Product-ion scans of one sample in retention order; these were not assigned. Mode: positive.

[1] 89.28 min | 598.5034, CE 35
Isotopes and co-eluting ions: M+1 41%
{244.278, 0.04};
{249.244, 0.03};
{262.019, 0.13};
{299.262, 0.59};
{327.277, 0.25};
{333.175, 0.06};
{353.381, 0.05};
{355.252, 0.41};
{381.338, 0.19};
{383.228, 0.07};
{409.447, 0.29};
{411.363, 0.27};
{425.348, 0.03};
{437.376, 0.53};
{439.707, 0.02};
{465.526, 1.00};
{468.374, 0.03};
{472.428, 0.02};
{483.227, 0.02};
{493.807, 0.03};
{555.513, 0.02};
{580.150, 0.05};
{581.410, 0.30}

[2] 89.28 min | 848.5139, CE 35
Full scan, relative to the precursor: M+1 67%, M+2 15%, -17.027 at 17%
{251.097, 0.03};
{253.247, 0.02};
{308.983, 0.03};
{352.932, 0.02};
{373.392, 0.09};
{397.315, 0.03};
{417.196, 0.04};
{441.357, 0.03};
{447.137, 0.03};
{485.358, 0.03};
{576.933, 0.02};
{725.319, 0.03};
{727.287, 0.16};
{743.083, 0.05};
{761.078, 0.03};
{787.384, 0.03};
{791.449, 0.04};
{831.367, 1.00}

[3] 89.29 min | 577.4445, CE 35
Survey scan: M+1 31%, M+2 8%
{211.262, 0.18};
{277.231, 0.16};
{315.259, 0.05};
{319.039, 0.03};
{321.289, 0.07};
{349.391, 0.22};
{355.306, 0.15};
{405.335, 0.54};
{411.466, 0.23};
{430.984, 0.05};
{433.338, 0.16};
{439.280, 0.10};
{440.809, 0.14};
{453.360, 0.12};
{461.460, 0.71};
{462.264, 0.12};
{521.349, 0.06};
{531.304, 0.05};
{534.444, 0.05};
{540.982, 0.04};
{559.312, 1.00};
{560.288, 0.58}

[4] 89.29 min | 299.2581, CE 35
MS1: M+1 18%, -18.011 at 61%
{126.867, 0.05};
{142.882, 0.03};
{196.993, 0.04};
{221.209, 0.02};
{263.188, 0.17};
{281.218, 1.00}

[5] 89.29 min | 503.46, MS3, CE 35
{164.044, 0.07};
{167.229, 0.03};
{181.047, 0.04};
{261.460, 0.06};
{264.207, 0.14};
{335.467, 0.08};
{443.382, 0.21};
{444.345, 1.00}

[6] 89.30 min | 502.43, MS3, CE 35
{167.173, 0.08};
{202.324, 0.04};
{205.090, 0.04};
{236.315, 0.07};
{256.297, 0.02};
{264.291, 0.42};
{443.319, 1.00};
{444.374, 0.49}

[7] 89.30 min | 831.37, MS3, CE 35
{312.301, 0.48};
{507.345, 0.81};
{549.461, 0.35};
{621.082, 0.27};
{639.403, 0.36};
{727.384, 1.00}

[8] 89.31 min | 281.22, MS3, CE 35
{128.920, 0.16};
{138.751, 0.07};
{155.007, 0.21};
{156.432, 0.14};
{157.129, 0.11};
{168.949, 0.13};
{171.199, 0.17};
{179.092, 0.08};
{182.982, 0.46};
{184.961, 0.28};
{197.155, 0.24};
{199.189, 0.40};
{213.280, 0.09};
{223.161, 0.22};
{225.305, 0.13};
{235.245, 0.07};
{238.888, 0.05};
{253.457, 0.42};
{263.076, 1.00}

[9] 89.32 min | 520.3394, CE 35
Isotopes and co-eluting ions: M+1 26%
{184.085, 0.16};
{264.424, 0.06};
{502.512, 1.00}

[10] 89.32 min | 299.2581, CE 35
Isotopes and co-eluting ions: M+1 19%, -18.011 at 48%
{99.079, 0.02};
{127.032, 0.07};
{155.134, 0.02};
{171.124, 0.03};
{179.116, 0.03};
{183.213, 0.06};
{185.066, 0.05};
{197.168, 0.04};
{211.086, 0.03};
{225.164, 0.05};
{263.257, 0.28};
{281.244, 1.00}

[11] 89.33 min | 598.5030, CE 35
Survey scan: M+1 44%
{262.104, 0.11};
{299.223, 0.52};
{308.353, 0.04};
{327.331, 0.46};
{355.359, 0.50};
{369.326, 0.06};
{381.406, 0.47};
{383.059, 0.17};
{398.340, 0.03};
{398.973, 0.02};
{409.376, 0.66};
{411.442, 0.24};
{437.445, 1.00};
{448.517, 0.02};
{464.885, 0.08};
{467.651, 0.03};
{484.234, 0.11};
{508.694, 0.03};
{551.381, 0.04};
{554.265, 0.03};
{562.815, 0.06};
{567.164, 0.05};
{570.906, 0.03};
{580.734, 0.20};
{581.604, 0.26}

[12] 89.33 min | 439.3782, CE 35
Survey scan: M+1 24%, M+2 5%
{135.062, 0.08};
{141.898, 0.18};
{154.986, 0.31};
{183.058, 0.38};
{195.046, 0.13};
{211.176, 0.96};
{228.982, 0.12};
{239.262, 0.21};
{266.839, 0.17};
{280.870, 0.34};
{327.024, 0.08};
{376.412, 0.09};
{380.178, 0.13};
{383.200, 0.68};
{421.713, 0.37};
{429.994, 1.00}

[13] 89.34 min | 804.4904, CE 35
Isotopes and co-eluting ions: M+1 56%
{251.199, 0.06};
{299.244, 0.04};
{313.099, 0.06};
{341.996, 0.03};
{353.158, 0.10};
{373.418, 0.07};
{375.268, 0.04};
{427.423, 0.04};
{441.079, 0.05};
{463.558, 0.03};
{507.121, 0.02};
{517.364, 0.12};
{589.077, 0.11};
{593.371, 0.05};
{662.654, 0.05};
{663.559, 0.11};
{683.385, 0.30};
{699.523, 0.04};
{744.360, 0.04};
{760.489, 0.05};
{785.594, 0.05};
{787.228, 1.00}

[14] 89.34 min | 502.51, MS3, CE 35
{263.286, 0.02};
{264.439, 0.06};
{443.351, 1.00}

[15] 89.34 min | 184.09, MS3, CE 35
{59.815, 0.58};
{85.468, 0.58};
{86.106, 1.00};
{124.791, 0.30}

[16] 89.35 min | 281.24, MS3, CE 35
{98.217, 0.61};
{106.851, 0.36};
{146.953, 0.26};
{153.178, 0.45};
{157.203, 0.32};
{169.182, 0.33};
{171.154, 0.52};
{183.181, 0.38};
{198.018, 0.35};
{211.004, 1.00};
{225.131, 0.74};
{245.226, 0.32};
{253.034, 0.66};
{262.844, 0.66};
{263.473, 0.56}

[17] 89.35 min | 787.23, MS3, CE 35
{261.179, 1.00};
{271.096, 0.63}

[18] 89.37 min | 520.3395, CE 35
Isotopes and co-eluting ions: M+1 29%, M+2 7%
{184.054, 0.18};
{502.397, 1.00}

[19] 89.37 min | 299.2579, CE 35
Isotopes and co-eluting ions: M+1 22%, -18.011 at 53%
{98.908, 0.03};
{169.047, 0.03};
{183.994, 0.02};
{193.138, 0.04};
{197.088, 0.07};
{211.063, 0.08};
{225.160, 0.03};
{263.290, 0.21};
{281.208, 1.00}

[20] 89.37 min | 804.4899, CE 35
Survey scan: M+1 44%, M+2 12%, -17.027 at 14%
{225.126, 0.06};
{353.269, 0.04};
{357.229, 0.03};
{429.321, 0.03};
{445.272, 0.02};
{460.991, 0.02};
{489.287, 0.05};
{490.359, 0.05};
{507.125, 0.04};
{549.249, 0.04};
{683.223, 0.09};
{729.622, 0.03};
{739.149, 0.03};
{743.026, 0.03};
{757.918, 0.04};
{785.643, 0.03};
{786.819, 0.17};
{787.510, 1.00}

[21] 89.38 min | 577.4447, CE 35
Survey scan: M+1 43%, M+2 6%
{275.287, 0.04};
{277.282, 0.21};
{299.208, 0.07};
{321.310, 0.32};
{322.269, 0.05};
{327.314, 0.04};
{349.266, 0.38};
{355.287, 0.02};
{383.282, 0.12};
{395.218, 0.02};
{405.487, 0.16};
{410.273, 0.03};
{411.453, 0.04};
{439.427, 0.42};
{446.944, 0.11};
{448.201, 0.10};
{455.065, 0.06};
{461.395, 0.75};
{471.453, 0.04};
{472.300, 0.04};
{475.438, 0.12};
{516.336, 0.10};
{517.222, 0.05};
{527.984, 0.02};
{532.588, 0.03};
{535.128, 0.06};
{541.438, 0.02};
{559.417, 1.00};
{560.396, 0.53}

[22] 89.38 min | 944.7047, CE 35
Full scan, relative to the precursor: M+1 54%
{439.184, 0.09};
{602.778, 0.21};
{620.626, 0.20};
{723.286, 0.17};
{772.623, 0.28};
{775.859, 0.10};
{926.585, 1.00};
{927.239, 0.32}

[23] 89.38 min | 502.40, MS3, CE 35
{162.860, 0.04};
{263.250, 0.04};
{264.425, 0.16};
{307.213, 0.03};
{443.341, 1.00}

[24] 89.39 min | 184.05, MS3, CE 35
{59.779, 0.16};
{85.919, 1.00};
{125.023, 0.31};
{166.094, 0.05}

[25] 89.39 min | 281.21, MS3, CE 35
{163.618, 0.11};
{169.210, 0.05};
{171.295, 0.06};
{217.211, 0.08};
{225.178, 0.07};
{235.371, 0.18};
{245.045, 0.19};
{253.304, 0.40};
{263.088, 1.00}

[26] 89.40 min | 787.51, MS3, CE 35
{224.962, 0.15};
{251.161, 1.00};
{372.191, 0.26};
{373.221, 0.23};
{373.885, 0.18};
{401.323, 0.13};
{463.396, 0.39}

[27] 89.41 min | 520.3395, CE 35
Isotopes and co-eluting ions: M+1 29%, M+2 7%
{184.100, 0.12};
{502.511, 1.00}

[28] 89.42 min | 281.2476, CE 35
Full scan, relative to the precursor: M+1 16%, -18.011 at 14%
{110.960, 0.02};
{155.147, 0.04};
{157.063, 0.03};
{171.191, 0.02};
{179.106, 0.03};
{183.134, 0.05};
{185.083, 0.05};
{189.120, 0.05};
{197.045, 0.06};
{199.190, 0.04};
{207.031, 0.04};
{211.002, 0.03};
{221.184, 0.03};
{223.130, 0.02};
{225.128, 0.05};
{235.211, 0.02};
{239.255, 0.05};
{245.287, 0.25};
{263.173, 1.00}

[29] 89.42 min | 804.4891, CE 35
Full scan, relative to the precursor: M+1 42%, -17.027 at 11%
{251.165, 0.02};
{373.211, 0.03};
{427.281, 0.02};
{532.922, 0.03};
{549.427, 0.04};
{593.200, 0.07};
{611.322, 0.02};
{616.496, 0.03};
{637.155, 0.02};
{683.447, 0.11};
{687.720, 0.03};
{787.416, 1.00}

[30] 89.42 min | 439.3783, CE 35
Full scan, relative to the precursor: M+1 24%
{127.126, 0.17};
{137.060, 0.19};
{211.097, 1.00};
{239.187, 0.30};
{255.217, 0.41};
{295.309, 0.26};
{306.131, 0.10};
{356.278, 0.13};
{376.366, 0.24};
{379.398, 0.18};
{381.460, 0.15};
{383.309, 0.63};
{393.275, 0.09};
{395.483, 0.20};
{397.035, 0.24};
{406.915, 0.05};
{421.301, 0.67}

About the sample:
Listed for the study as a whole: food metagenome, blank sample
MS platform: LTQ-FT (Thermo Fisher Scientific)
Sample: food: Cheese (Parmesan); organism: food metagenome
Data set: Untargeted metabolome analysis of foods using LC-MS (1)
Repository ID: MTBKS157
